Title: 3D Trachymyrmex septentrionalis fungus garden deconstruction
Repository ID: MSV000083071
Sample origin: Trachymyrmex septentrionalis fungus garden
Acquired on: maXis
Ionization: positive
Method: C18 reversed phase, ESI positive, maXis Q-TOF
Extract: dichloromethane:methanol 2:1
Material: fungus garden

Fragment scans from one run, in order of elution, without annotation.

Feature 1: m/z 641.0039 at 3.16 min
ProductMz	RA [%]
213.1209	26
214.1257	10
232.0583	10
232.0958	10
435.9897	10
541.2238	10
582.0083	13
602.0147	100
603.0305	18
641.0130	13

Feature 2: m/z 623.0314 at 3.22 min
ProductMz	RA [%]
393.9709	24
413.9762	16
415.9734	12
455.9865	19
475.9935	23
477.9880	39
540.0067	100
541.0099	13
558.0172	35
623.0327	95

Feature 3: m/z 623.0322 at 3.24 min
ProductMz	RA [%]
331.9548	11
393.9702	23
413.9770	14
415.9721	11
455.9871	18
475.9922	21
477.9900	36
540.0057	89
558.0175	32
623.0327	100

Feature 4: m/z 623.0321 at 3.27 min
ProductMz	RA [%]
393.9692	19
413.9763	14
415.9713	12
455.9860	18
475.9928	21
477.9878	36
540.0056	94
541.0073	12
558.0154	31
623.0317	100

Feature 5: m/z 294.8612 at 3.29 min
ProductMz	RA [%]
101.0256	7
102.0931	34
123.1170	46
145.0515	24
159.0628	8
202.1076	100
203.1087	18
216.1220	38
228.1235	6
245.1471	16

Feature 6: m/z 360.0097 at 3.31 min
ProductMz	RA [%]
99.0474	19
115.0384	10
123.1174	27
159.0653	37
160.0676	8
202.1095	69
203.1095	23
216.1232	100
217.1286	31
245.1570	7

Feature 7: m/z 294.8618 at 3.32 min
ProductMz	RA [%]
102.0935	21
123.1162	22
145.0515	28
159.0650	24
202.1081	100
216.1243	43
217.1257	7
227.1392	9
228.1203	12
245.1446	12

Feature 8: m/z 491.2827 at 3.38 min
ProductMz	RA [%]
120.0801	4
202.1080	7
275.1102	67
276.1136	10
433.2704	4
455.2556	18
456.2596	4
473.2702	28
474.2735	6
491.2823	100

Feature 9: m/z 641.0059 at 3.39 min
ProductMz	RA [%]
128.0888	10
159.0882	20
201.1216	15
310.1732	11
348.9521	10
602.0223	100
603.0161	30
619.9625	11
639.2836	51
641.0060	24

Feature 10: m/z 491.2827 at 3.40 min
ProductMz	RA [%]
187.0746	6
213.1238	7
216.1203	7
234.1092	6
275.1097	64
276.1105	8
455.2608	13
473.2697	28
474.2708	10
491.2829	100

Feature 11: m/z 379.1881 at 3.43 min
ProductMz	RA [%]
120.0832	8
122.0267	15
130.0495	9
159.0842	100
160.0861	11
161.0998	29
202.1048	10
216.1217	12
331.2153	8
334.0633	8

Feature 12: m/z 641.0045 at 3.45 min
ProductMz	RA [%]
116.0716	7
199.1103	8
213.1207	8
215.1370	8
284.0916	7
318.0971	7
371.2512	10
430.2269	7
602.0203	100
641.0071	14

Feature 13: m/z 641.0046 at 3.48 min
ProductMz	RA [%]
113.0751	11
201.1248	9
205.0936	13
226.9459	10
263.0680	9
284.1176	10
567.0869	11
602.0282	100
603.0430	15
640.9986	20

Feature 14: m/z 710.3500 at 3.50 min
ProductMz	RA [%]
213.1250	36
214.1247	9
220.0968	54
248.0906	86
249.0976	11
385.1511	100
386.1570	18
470.2384	8
498.2332	35
622.0388	6

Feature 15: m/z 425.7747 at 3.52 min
ProductMz	RA [%]
123.1194	32
185.0991	13
202.1076	100
245.1488	11
259.1343	10
307.1060	11
327.2307	18
384.7398	17
385.2678	13
425.7803	19

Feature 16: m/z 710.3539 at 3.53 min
ProductMz	RA [%]
213.1249	30
220.0969	67
221.1028	12
248.0906	70
357.1563	18
385.1520	100
386.1512	26
387.1667	11
498.2321	37
499.2363	12

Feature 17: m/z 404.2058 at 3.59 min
ProductMz	RA [%]
171.1195	10
178.0488	9
194.1172	8
213.1241	15
218.1298	10
220.0971	100
221.1011	13
248.0912	59
249.0895	9
385.1517	46

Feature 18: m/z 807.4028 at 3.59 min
ProductMz	RA [%]
195.1163	14
213.1230	53
220.0967	19
248.0937	35
249.0914	7
310.1753	100
311.1783	20
385.1501	59
498.2321	23
499.2437	8

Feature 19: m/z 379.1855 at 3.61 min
ProductMz	RA [%]
166.0501	12
178.0526	17
202.1072	4
204.0684	6
220.0953	100
221.0994	18
222.0755	9
232.0649	10
234.1137	33
235.1135	4

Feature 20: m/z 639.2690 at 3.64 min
ProductMz	RA [%]
239.0605	8
257.0699	24
258.0699	4
275.0802	100
276.0838	11
439.1635	59
440.1669	15

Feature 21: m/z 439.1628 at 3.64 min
ProductMz	RA [%]
221.0504	4
231.0902	6
239.0606	13
257.0694	46
258.0727	4
275.0807	100
276.0832	9
277.0834	4
293.0886	3

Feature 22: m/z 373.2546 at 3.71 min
ProductMz	RA [%]
102.0917	7
124.0857	6
193.0945	6
202.1034	10
226.9717	6
249.0883	6
273.1118	7
290.9817	6
311.9514	10
373.2553	100

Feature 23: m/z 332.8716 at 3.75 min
ProductMz	RA [%]
99.0481	7
123.1199	10
128.1096	8
145.0505	9
202.1087	100
203.1087	12
216.1239	57
228.1250	10
245.1519	27
324.2171	7

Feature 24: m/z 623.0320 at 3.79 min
ProductMz	RA [%]
393.9697	22
413.9758	15
415.9720	16
455.9868	20
475.9923	25
477.9887	36
540.0052	100
541.0096	14
558.0161	33
623.0318	90

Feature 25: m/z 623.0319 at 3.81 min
ProductMz	RA [%]
393.9706	22
413.9778	16
415.9731	14
455.9878	19
475.9942	22
477.9900	41
540.0059	100
541.0089	11
558.0164	32
623.0330	90

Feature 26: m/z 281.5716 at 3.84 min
ProductMz	RA [%]
120.0432	25
123.1160	17
145.0487	39
202.1093	100
227.0758	17
237.0593	15
238.0508	19
252.0759	38
253.0834	15
255.0838	21

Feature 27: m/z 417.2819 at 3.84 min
ProductMz	RA [%]
123.0841	2
202.1082	2
209.0061	2
217.1051	7
273.1714	2
302.1005	11
331.2220	2
339.1569	2
415.1792	2
417.2820	100

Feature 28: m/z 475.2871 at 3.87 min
ProductMz	RA [%]
202.1021	4
217.1024	4
261.1329	15
275.1091	98
276.1139	7
399.2686	6
400.2789	4
457.2789	75
458.2854	14
475.2883	100

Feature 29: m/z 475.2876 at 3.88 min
ProductMz	RA [%]
261.1311	12
275.1103	53
276.1143	9
277.1180	3
331.2148	3
417.2898	5
457.2786	40
458.2788	10
473.2635	4
475.2890	100

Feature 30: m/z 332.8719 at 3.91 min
ProductMz	RA [%]
99.0441	13
102.0922	17
123.1185	44
145.0524	19
202.1070	100
216.1243	81
227.1391	22
245.1457	20
246.1487	12
284.1791	10

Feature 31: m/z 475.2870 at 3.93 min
ProductMz	RA [%]
217.1063	4
275.1100	100
276.1141	12
399.2713	3
417.2810	5
439.2638	24
440.2671	6
457.2762	61
458.2806	12
475.2870	90

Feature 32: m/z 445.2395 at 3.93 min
ProductMz	RA [%]
123.1188	4
202.1042	7
231.0839	39
232.0870	4
240.1569	6
371.1714	4
387.2348	7
409.2203	4
427.2222	9
445.2389	100

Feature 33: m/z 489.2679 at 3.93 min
ProductMz	RA [%]
116.0722	8
123.1199	6
221.0698	12
233.1676	7
265.0940	14
275.1083	95
415.1888	5
471.2613	23
473.2558	7
489.2654	100

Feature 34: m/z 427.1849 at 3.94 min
ProductMz	RA [%]
123.1187	6
178.0500	52
192.0663	16
193.0690	6
202.1080	22
234.1126	100
235.1165	11
236.0520	10
266.0808	45
267.0840	7

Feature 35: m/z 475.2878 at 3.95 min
ProductMz	RA [%]
217.1045	5
261.1304	4
275.1099	100
276.1138	14
417.2849	7
439.2651	16
440.2679	4
457.2764	48
458.2844	10
475.2866	94

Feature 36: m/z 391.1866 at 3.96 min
ProductMz	RA [%]
164.0320	7
166.0468	8
178.0515	69
192.0647	8
232.0974	34
233.0988	8
234.1126	100
235.1161	9
278.1059	11
389.2525	14

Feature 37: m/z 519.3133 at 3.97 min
ProductMz	RA [%]
261.1327	6
319.1373	84
320.1407	15
443.2983	5
483.2963	8
484.2962	4
501.3051	52
502.3052	13
503.3170	3
519.3114	100

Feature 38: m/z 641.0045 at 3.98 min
ProductMz	RA [%]
213.1230	12
214.1204	10
266.0802	12
404.0794	11
538.0051	10
582.0165	10
602.0211	100
603.0158	14
622.0208	13
638.2650	14

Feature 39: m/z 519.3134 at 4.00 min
ProductMz	RA [%]
319.1362	100
320.1393	14
443.2966	4
461.3123	4
483.2909	24
484.2961	5
501.3041	43
502.3070	14
519.3124	100

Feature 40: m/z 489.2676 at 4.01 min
ProductMz	RA [%]
171.1167	10
191.0887	12
237.1386	7
249.1684	7
266.1042	7
275.1109	71
276.1148	10
331.2166	8
471.2534	42
489.2647	100

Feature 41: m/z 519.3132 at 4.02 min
ProductMz	RA [%]
261.1288	10
319.1357	99
320.1385	12
443.2990	5
461.3095	7
462.3088	4
483.2902	5
501.3006	20
502.3107	9
519.3121	100

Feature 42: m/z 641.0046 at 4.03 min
ProductMz	RA [%]
213.1229	10
241.1179	8
409.1727	9
546.2208	19
547.2034	7
602.0223	100
603.0292	17
622.0300	34
631.0012	10
641.0055	13

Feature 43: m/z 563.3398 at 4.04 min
ProductMz	RA [%]
305.1483	3
363.1615	55
364.1621	7
487.3329	3
505.3260	3
527.3223	22
528.3262	6
545.3286	48
546.3312	11
563.3400	100

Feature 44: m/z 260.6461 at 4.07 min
ProductMz	RA [%]
107.0489	25
126.0243	41
170.0745	39
177.1284	39
178.1345	13
185.0970	100
186.1044	30
187.0947	13
229.0877	21
235.1318	35

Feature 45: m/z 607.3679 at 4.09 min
ProductMz	RA [%]
349.1806	4
407.1868	20
408.1932	5
549.3732	4
571.3442	9
572.3329	3
589.3560	28
590.3519	8
591.3597	3
607.3677	100

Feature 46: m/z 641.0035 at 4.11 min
ProductMz	RA [%]
134.0145	6
281.0726	6
518.0095	6
562.0143	7
582.0172	11
602.0258	100
603.0294	9
637.4164	10
637.9687	9
638.4235	8

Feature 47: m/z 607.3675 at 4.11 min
ProductMz	RA [%]
120.0857	8
180.9398	6
268.0942	6
325.1143	6
407.1862	25
571.3500	6
589.3529	27
590.3630	13
605.3503	8
607.3676	100

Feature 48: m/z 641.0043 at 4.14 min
ProductMz	RA [%]
262.1110	9
312.0724	7
330.0755	20
455.9856	7
511.2171	11
538.0109	7
602.0250	100
603.0225	10
622.0246	8
640.9987	10

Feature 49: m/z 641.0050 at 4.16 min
ProductMz	RA [%]
201.0329	15
221.0567	14
313.0401	16
330.0818	48
331.0814	15
511.2427	73
582.0104	16
602.0191	100
603.0309	23
641.0112	21

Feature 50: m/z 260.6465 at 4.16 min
ProductMz	RA [%]
126.0242	14
127.0318	20
170.0719	15
177.1284	24
185.0973	100
186.1013	13
202.1061	11
229.0889	14
230.0901	12
235.1319	19

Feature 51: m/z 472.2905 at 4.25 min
ProductMz	RA [%]
115.0403	15
123.1163	12
145.0502	12
159.0647	25
201.1141	15
216.1230	100
217.1238	12
258.1696	86
275.1114	23
457.2866	11

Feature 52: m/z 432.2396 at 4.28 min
ProductMz	RA [%]
151.1136	38
209.1127	47
227.1379	21
231.0791	68
258.1478	20
275.2156	19
293.2114	26
294.2092	22
413.2460	100
414.2526	20

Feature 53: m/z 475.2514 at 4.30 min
ProductMz	RA [%]
115.0397	7
261.1275	9
275.1100	35
276.1121	6
319.1352	100
337.2041	7
399.2772	6
417.2440	9
457.2833	15
475.2566	49

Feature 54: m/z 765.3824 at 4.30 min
ProductMz	RA [%]
166.0521	20
183.1517	7
249.0896	23
263.1400	28
264.1435	14
277.0805	100
278.0885	17
390.1647	43
391.1613	9
705.9703	7

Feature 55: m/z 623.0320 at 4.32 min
ProductMz	RA [%]
331.9534	14
393.9701	25
413.9768	16
415.9725	14
455.9870	22
475.9944	24
477.9897	43
540.0072	100
558.0176	36
623.0325	94

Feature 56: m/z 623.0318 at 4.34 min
ProductMz	RA [%]
393.9708	23
413.9753	16
415.9724	14
455.9875	21
475.9925	25
477.9896	41
540.0067	100
541.0088	13
558.0171	36
623.0334	91

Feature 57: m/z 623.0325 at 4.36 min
ProductMz	RA [%]
393.9706	17
413.9789	11
415.9722	11
455.9881	16
475.9926	18
477.9899	35
540.0057	89
541.0118	12
558.0172	27
623.0323	100

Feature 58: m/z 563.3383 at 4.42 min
ProductMz	RA [%]
103.0342	6
270.1675	6
305.1571	10
306.1909	6
363.1612	51
407.1841	10
505.3494	7
545.3333	13
546.3315	9
563.3407	100

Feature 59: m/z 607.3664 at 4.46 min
ProductMz	RA [%]
177.1097	8
248.0955	8
281.0642	6
328.1866	7
393.9828	7
407.1808	15
507.1628	7
589.3438	14
605.3735	6
607.3703	100

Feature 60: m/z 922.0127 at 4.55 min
ProductMz	RA [%]
208.9623	7
244.1324	7
245.1249	8
253.0870	9
385.1715	8
400.1918	8
622.0287	13
644.0057	16
677.9634	8
922.0175	100

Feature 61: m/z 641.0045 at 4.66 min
ProductMz	RA [%]
97.1059	9
109.0644	8
202.1040	11
351.2223	10
417.1591	9
517.9940	17
542.2719	9
602.0206	100
603.0167	26
622.0327	8

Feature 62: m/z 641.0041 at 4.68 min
ProductMz	RA [%]
171.9529	12
184.1226	12
231.0594	13
284.1848	13
447.3921	11
540.0214	14
556.9971	12
582.0027	11
602.0219	100
603.0333	17

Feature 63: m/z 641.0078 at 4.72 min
ProductMz	RA [%]
166.0693	10
275.1940	10
369.1570	10
404.7413	11
537.6080	11
581.9992	10
601.9313	19
602.0225	100
603.0316	25
641.0007	13

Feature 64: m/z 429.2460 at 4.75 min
ProductMz	RA [%]
213.1255	4
231.0831	64
232.0874	7
243.0422	4
254.2092	4
327.2388	4
411.2342	9
412.2384	5
427.2271	7
429.2445	100

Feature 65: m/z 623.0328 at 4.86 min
ProductMz	RA [%]
393.9716	25
413.9763	14
415.9731	16
455.9887	21
475.9930	23
477.9892	40
540.0059	100
541.0098	13
558.0167	34
623.0318	91

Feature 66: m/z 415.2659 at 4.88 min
ProductMz	RA [%]
217.1052	6
231.0846	32
232.0889	6
258.1508	6
357.2695	5
369.1949	6
384.2579	10
397.2571	100
398.2604	11
415.2662	84

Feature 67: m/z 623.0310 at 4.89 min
ProductMz	RA [%]
331.9524	13
393.9702	25
413.9763	14
415.9717	16
455.9867	20
475.9935	25
477.9890	39
540.0061	100
558.0160	36
623.0317	88

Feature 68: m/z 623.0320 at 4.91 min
ProductMz	RA [%]
393.9685	17
413.9748	14
415.9717	12
455.9856	18
475.9922	22
477.9878	36
540.0037	93
541.0093	10
558.0148	32
623.0294	100

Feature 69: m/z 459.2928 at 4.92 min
ProductMz	RA [%]
109.1021	6
121.1049	7
189.0883	6
275.1083	100
276.1125	11
285.0213	7
383.2805	6
441.2802	64
442.2809	27
459.2981	41

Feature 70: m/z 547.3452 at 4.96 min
ProductMz	RA [%]
305.1558	5
363.1631	51
364.1637	7
471.3252	3
489.3406	5
490.3378	2
529.3353	46
530.3370	18
531.3483	3
547.3461	100

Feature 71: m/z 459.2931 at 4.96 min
ProductMz	RA [%]
202.1016	4
217.1045	5
275.1107	100
276.1140	11
335.1969	4
383.2777	9
401.2893	4
441.2794	86
442.2854	27
459.2935	54

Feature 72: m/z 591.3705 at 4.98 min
ProductMz	RA [%]
349.1782	2
407.1892	22
408.1932	3
515.3474	2
533.3683	3
573.3598	37
574.3632	11
575.3680	3
591.3706	100

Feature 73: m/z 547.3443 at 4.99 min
ProductMz	RA [%]
305.1587	5
363.1621	44
364.1684	9
471.3472	5
489.3439	8
490.3477	4
529.3364	47
530.3389	18
545.3258	5
547.3454	100

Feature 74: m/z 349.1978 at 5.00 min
ProductMz	RA [%]
133.0152	8
149.1339	11
202.1089	19
227.0584	8
243.0898	10
246.9138	7
331.1917	18
332.1934	14
347.1827	74
349.1993	100

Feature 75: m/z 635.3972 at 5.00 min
ProductMz	RA [%]
365.1650	1
451.2153	5
452.2165	3
577.3953	3
578.4087	1
617.3889	19
618.3901	6
619.4013	2
633.3869	2
635.3992	100

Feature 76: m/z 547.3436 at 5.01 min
ProductMz	RA [%]
305.1571	7
363.1638	49
364.1628	6
365.1685	4
471.3284	4
489.3467	4
529.3353	63
530.3375	14
531.3386	4
547.3448	100

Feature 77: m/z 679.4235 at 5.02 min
ProductMz	RA [%]
365.1603	2
437.2355	1
495.2434	5
496.2415	2
621.4261	2
622.4370	1
661.4174	15
662.4144	5
663.4158	2
679.4237	100

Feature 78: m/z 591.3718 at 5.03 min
ProductMz	RA [%]
349.1903	1
407.1346	1
407.1895	18
408.1907	5
515.3538	2
533.3641	4
573.3605	39
574.3596	13
575.3644	2
591.3712	100

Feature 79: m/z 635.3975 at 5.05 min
ProductMz	RA [%]
393.2093	2
451.2155	11
452.2174	3
559.3846	2
577.3950	3
578.3911	1
617.3867	28
618.3906	6
619.3981	2
635.3971	100

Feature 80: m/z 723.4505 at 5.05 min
ProductMz	RA [%]
234.1157	2
287.0774	2
413.1842	2
539.2781	4
540.2751	2
665.4507	5
705.4449	11
706.4459	4
707.4471	2
723.4506	100

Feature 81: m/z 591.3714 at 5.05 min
ProductMz	RA [%]
133.0842	4
185.1414	3
239.1379	3
349.1779	3
407.1873	24
444.1683	5
533.3609	3
573.3582	19
574.3661	9
591.3720	100

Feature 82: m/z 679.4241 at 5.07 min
ProductMz	RA [%]
355.1855	1
495.2451	5
497.2465	1
603.4064	1
621.4133	2
622.4169	1
661.4161	23
662.4202	5
663.4299	1
679.4248	100

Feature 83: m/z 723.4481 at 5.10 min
ProductMz	RA [%]
103.0437	3
115.0477	2
143.1202	2
355.1789	2
515.4714	2
539.2635	4
665.4403	5
705.4401	14
706.4439	3
723.4520	100

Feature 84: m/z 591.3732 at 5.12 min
ProductMz	RA [%]
219.0262	2
349.1832	3
387.0258	2
407.1888	19
409.1869	2
497.0652	2
533.3691	5
573.3760	2
589.3475	3
591.3723	100

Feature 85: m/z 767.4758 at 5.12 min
ProductMz	RA [%]
286.0754	8
289.0735	6
333.2135	10
335.2189	5
352.1856	5
453.1912	37
454.1948	26
583.2902	6
749.4634	6
767.4746	100

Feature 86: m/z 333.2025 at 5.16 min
ProductMz	RA [%]
102.0914	15
115.0413	9
175.1476	8
202.1049	17
209.0535	8
216.1173	8
223.0944	10
273.1504	11
331.1851	9
333.1989	100

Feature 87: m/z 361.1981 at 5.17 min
ProductMz	RA [%]
143.0893	8
145.0455	12
161.0634	7
171.0312	13
202.1016	16
216.1202	7
223.0628	7
273.1113	7
329.1706	12
361.1978	100

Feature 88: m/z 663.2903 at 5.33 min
ProductMz	RA [%]
309.0084	4
333.2035	16
334.2095	8
335.2155	5
337.2741	100
338.2708	23
347.1834	9
349.1692	5
355.1861	5
367.1809	15

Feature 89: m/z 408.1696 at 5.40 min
ProductMz	RA [%]
121.0304	41
139.0294	9
149.0607	100
150.0633	9
167.0708	10
217.0826	25
259.0493	54
283.0879	8
287.0821	15
315.1114	46

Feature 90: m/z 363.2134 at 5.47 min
ProductMz	RA [%]
117.0686	4
145.0476	5
165.0083	4
187.0247	5
202.1082	14
249.1072	7
331.1848	14
335.2172	7
347.1324	4
363.2120	100

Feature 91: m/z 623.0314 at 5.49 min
ProductMz	RA [%]
393.9691	24
413.9767	14
415.9724	14
455.9860	20
475.9949	21
477.9890	38
540.0056	100
541.0078	12
558.0167	31
623.0319	99

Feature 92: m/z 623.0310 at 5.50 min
ProductMz	RA [%]
393.9709	18
413.9752	15
415.9713	14
455.9874	17
475.9930	24
477.9883	37
540.0057	97
541.0095	10
558.0164	31
623.0314	100

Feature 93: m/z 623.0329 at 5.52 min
ProductMz	RA [%]
393.9706	19
413.9740	16
415.9742	12
455.9866	21
475.9944	23
477.9901	43
540.0064	100
541.0091	13
558.0174	33
623.0319	93

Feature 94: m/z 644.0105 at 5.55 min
ProductMz	RA [%]
186.1076	4
230.0915	4
291.1875	3
331.1871	100
332.1898	35
333.1940	9
335.2159	26
336.2233	3
363.2112	6
644.0072	5

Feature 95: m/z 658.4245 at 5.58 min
ProductMz	RA [%]
185.0990	19
186.1060	72
230.0969	100
331.1862	58
347.1518	31
353.1741	17
365.1629	55
367.1770	31
369.1971	17
578.4089	18

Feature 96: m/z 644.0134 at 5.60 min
ProductMz	RA [%]
331.1873	100
332.1891	21
333.2032	71
334.2059	18
335.2183	28
336.2215	4

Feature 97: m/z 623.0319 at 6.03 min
ProductMz	RA [%]
393.9714	23
413.9761	13
415.9725	14
455.9870	20
475.9931	26
477.9892	44
540.0060	100
541.0077	12
558.0169	33
623.0323	94

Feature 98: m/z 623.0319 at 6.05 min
ProductMz	RA [%]
393.9708	23
413.9757	13
415.9722	12
455.9877	20
475.9913	25
477.9898	38
540.0056	97
541.0112	12
558.0154	37
623.0316	100

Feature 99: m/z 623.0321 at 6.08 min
ProductMz	RA [%]
393.9690	22
413.9779	14
415.9741	12
455.9880	16
475.9931	22
477.9884	37
540.0054	100
541.0092	12
558.0169	31
623.0320	89

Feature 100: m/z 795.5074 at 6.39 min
ProductMz	RA [%]
103.0419	1
159.0657	1
176.0972	1
235.1240	1
317.2049	1
497.2868	1
499.2982	1
729.4473	1
737.4983	2
795.5095	100

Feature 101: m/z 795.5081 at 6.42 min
ProductMz	RA [%]
282.1883	1
481.2324	2
497.3034	2
505.2140	1
627.2241	1
627.3251	2
729.4430	2
730.4418	1
737.5057	2
795.5100	100

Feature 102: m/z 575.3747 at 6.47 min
ProductMz	RA [%]
119.0892	6
123.0420	5
233.1095	7
279.1455	5
320.2559	5
349.1901	7
354.2086	8
407.1892	18
517.3708	8
575.3713	100

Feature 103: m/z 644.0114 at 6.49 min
ProductMz	RA [%]
319.2220	77
320.2226	18
329.1673	9
347.1773	10
347.2145	12
349.1612	19
350.1602	11
351.1601	100
351.2120	9
351.2513	12

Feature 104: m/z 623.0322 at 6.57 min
ProductMz	RA [%]
393.9706	18
413.9761	12
415.9737	12
455.9879	17
475.9932	19
477.9901	37
540.0057	100
541.0095	12
558.0171	32
623.0327	95

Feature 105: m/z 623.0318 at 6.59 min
ProductMz	RA [%]
331.9531	14
393.9688	24
413.9747	17
415.9725	15
455.9858	22
475.9925	30
477.9897	46
540.0049	100
558.0161	32
623.0329	93

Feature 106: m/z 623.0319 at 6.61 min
ProductMz	RA [%]
331.9556	12
393.9698	25
413.9764	13
415.9734	13
455.9886	18
475.9944	22
477.9884	35
540.0065	100
558.0179	33
623.0328	91

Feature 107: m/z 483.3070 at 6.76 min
ProductMz	RA [%]
163.0737	73
283.1688	33
284.1664	15
327.2204	17
423.2467	42
424.2597	16
437.3017	33
438.3066	28
481.5581	16
483.3049	100

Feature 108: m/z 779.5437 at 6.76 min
ProductMz	RA [%]
163.0747	12
184.0742	40
255.1325	6
319.2246	11
353.1949	5
423.2520	5
424.2536	7
437.2979	8
483.3060	100
484.3066	30

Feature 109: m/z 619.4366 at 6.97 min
ProductMz	RA [%]
331.9522	14
393.9687	18
413.9756	18
415.9720	17
455.9874	18
475.9959	27
477.9877	44
540.0074	100
558.0184	36
619.4406	95

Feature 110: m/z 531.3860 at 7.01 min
ProductMz	RA [%]
185.0987	1
238.2012	1
251.0473	9
255.0687	1
307.1091	14
308.1193	1
363.1700	20
364.1683	1
419.2365	4
531.3853	100

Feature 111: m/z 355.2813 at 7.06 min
ProductMz	RA [%]
123.1224	7
133.1036	4
173.0849	4
296.3321	40
297.3315	7
311.2935	10
336.3757	4
338.3766	77
339.3790	14
355.2813	100

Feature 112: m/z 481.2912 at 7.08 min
ProductMz	RA [%]
151.0697	4
187.0414	7
247.1323	6
292.1900	4
304.0139	4
341.1668	4
355.2238	61
356.2350	17
373.2359	4
481.2890	100

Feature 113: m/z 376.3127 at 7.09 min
ProductMz	RA [%]
97.1037	11
102.0933	50
123.1165	28
202.1080	17
302.1949	45
311.2914	62
312.2939	10
368.3474	100
369.3531	24
374.3047	26

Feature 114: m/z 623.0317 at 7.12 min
ProductMz	RA [%]
393.9699	27
413.9776	16
415.9717	16
455.9869	21
475.9923	26
477.9894	37
540.0040	100
541.0078	13
558.0157	36
623.0307	89

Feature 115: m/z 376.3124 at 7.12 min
ProductMz	RA [%]
102.0937	31
123.1177	47
202.1049	20
283.2612	8
284.1892	11
302.2047	29
311.2943	58
312.2952	8
368.3507	100
374.3069	9

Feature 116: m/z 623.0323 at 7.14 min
ProductMz	RA [%]
331.9529	14
393.9697	26
413.9771	15
415.9718	15
455.9893	20
475.9943	24
477.9901	43
540.0071	100
558.0195	33
623.0334	91

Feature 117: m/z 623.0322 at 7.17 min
ProductMz	RA [%]
331.9543	11
393.9726	22
413.9756	14
415.9736	14
455.9871	17
475.9913	25
477.9881	42
540.0063	100
558.0158	32
623.0317	93

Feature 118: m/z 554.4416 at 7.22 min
ProductMz	RA [%]
102.0930	10
123.1188	7
283.2622	41
284.2664	6
340.3198	100
341.3249	20
342.3294	5
366.3352	5
552.6046	5
554.4449	9
